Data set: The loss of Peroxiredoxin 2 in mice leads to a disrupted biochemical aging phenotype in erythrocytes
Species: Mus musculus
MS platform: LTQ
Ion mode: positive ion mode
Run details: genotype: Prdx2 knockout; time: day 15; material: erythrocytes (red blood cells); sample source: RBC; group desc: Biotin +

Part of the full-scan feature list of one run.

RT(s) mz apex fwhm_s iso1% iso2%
38 832.4 5.8e4 2 - -
38 732.5 5.8e4 2 - -
38 666.6 5.0e4 4 - -
38 292.8 4.9e4 3 - -
38 800.3 4.9e4 3 46 -
38 866.4 4.5e4 4 52 -
38 816.5 4.0e4 4 - -
38 934.3 3.3e4 3 - -
38 868.4 3.0e4 3 - -
38 892.6 2.7e4 3 33 22
38 762.3 2.5e4 3 - -
38 858.5 2.5e4 2 74 -
38 758.3 2.4e4 4 - -
38 684.6 2.4e4 5 - -
38 622.4 2.3e4 2 - -
38 875.5 2.3e4 2 54 -
38 694.3 2.1e4 3 - -
38 791.5 2.1e4 2 - -
38 950.5 2.1e4 3 - -
38 752.5 2.0e4 3 - -
38 673.3 2.0e4 2 - -
38 891.5 1.7e4 3 - -
38 160.1 1.5e4 3 - -
38 909.5 1.5e4 2 67 -
38 739.7 1.5e4 2 - -
38 657.0 1.5e4 2 - -
38 969.6 1.5e4 3 - -
38 908.5 1.4e4 3 - -
38 959.3 1.3e4 2 82 -
38 968.4 1.3e4 3 - -
38 580.5 8.8e4 3 31 23
38 512.6 7.6e4 3 - -
38 682.6 7.6e4 4 25 -
38 526.6 7.5e4 2 - -
38 850.5 7.2e4 3 38 -
38 882.4 6.9e4 2 32 -
38 596.5 6.8e4 3 53 -
38 814.4 6.7e4 2 28 -
38 716.5 6.6e4 3 - -
38 480.7 6.5e4 4 - -
